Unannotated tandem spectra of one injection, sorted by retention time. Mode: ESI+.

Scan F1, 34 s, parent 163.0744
(95.0485 77),(105.0345 774),(116.9603 87),(116.9833 67),(119.0356 164),(119.0876 74),(120.0648 80),(121.0882 71),(123.0417 84),(124.9975 84),(130.0550 93),(139.0318 77),(154.0210 80),(163.0770 999)

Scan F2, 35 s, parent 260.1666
(84.0169 224),(84.0394 284),(105.0340 293),(125.0649 284),(128.0731 224),(136.9130 267),(181.0433 319),(196.1398 233),(197.1267 836),(198.1307 310),(206.0409 250),(231.0319 310),(242.1486 999),(243.1362 766)

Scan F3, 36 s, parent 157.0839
(97.0295 288),(125.0032 70),(132.9794 53),(151.0154 74),(157.0844 999)

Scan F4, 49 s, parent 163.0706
(84.9654 112),(95.0488 152),(102.9488 135),(102.9671 101),(105.0178 225),(105.0324 999),(106.0454 118),(117.9790 152),(136.9539 157),(142.0234 146),(148.0348 168),(149.0459 185),(152.0462 157)

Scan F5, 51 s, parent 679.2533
(252.9221 27),(263.0571 33),(276.9881 29),(291.0046 27),(337.0577 43),(337.1052 708),(338.1093 120),(365.1369 999),(366.1388 268),(369.9554 27),(465.8947 27),(536.0256 35),(539.6742 33),(600.5529 28)

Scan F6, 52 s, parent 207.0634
(105.0336 135),(106.0436 107),(131.0670 88),(148.0347 96),(156.0370 83),(161.9713 88),(164.0073 72),(178.9998 116),(184.0581 83),(187.8194 91),(189.0786 72),(191.0715 72),(195.0451 116),(207.0664 999)

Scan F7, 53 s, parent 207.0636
(84.9502 49),(95.0479 51),(98.9727 47),(105.0315 49),(142.0676 57),(147.0598 115),(151.1096 53),(162.0068 95),(187.0009 70),(187.0765 95),(187.1233 72),(189.0772 189),(192.0184 64),(207.0624 999)

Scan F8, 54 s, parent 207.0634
(83.0574 96),(105.0343 176),(106.0363 106),(115.0584 66),(147.0606 93),(160.9917 80),(169.0191 76),(171.0309 86),(184.9740 73),(189.0428 80),(189.0774 176),(196.9978 76),(198.0166 73),(207.0638 999)

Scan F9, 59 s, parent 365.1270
(106.0344 120),(109.9853 170),(137.0295 145),(160.9727 125),(164.0861 230),(183.0994 999),(207.0616 330),(223.0469 150),(241.0762 125),(243.1017 120),(261.0342 165),(271.1133 160),(318.9453 120),(333.0507 130)

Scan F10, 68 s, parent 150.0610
(84.9637 250),(105.0345 944),(106.0317 250),(131.9283 231),(132.0070 166),(134.0210 231),(150.0637 999)

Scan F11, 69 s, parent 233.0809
(105.0352 39),(145.0057 39),(155.1850 30),(161.1049 28),(163.0600 25),(173.0783 25),(180.0081 36),(209.0682 145),(209.9530 36),(210.9434 53),(215.0216 84),(215.0585 50),(218.0746 54),(233.0776 999)

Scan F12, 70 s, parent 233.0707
(85.0628 369),(105.0393 600),(130.9862 323),(173.0770 338),(179.1696 277),(188.0860 461),(190.9890 307),(191.0613 430),(209.0672 999),(211.9390 338),(215.0061 446),(215.0278 415),(217.9319 323),(228.0261 492)

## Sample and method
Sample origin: Homo sapiens
Acquired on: maXis
Study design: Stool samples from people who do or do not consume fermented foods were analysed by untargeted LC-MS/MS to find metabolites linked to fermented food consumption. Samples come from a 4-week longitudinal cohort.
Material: feces
Data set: Danone fermentation study
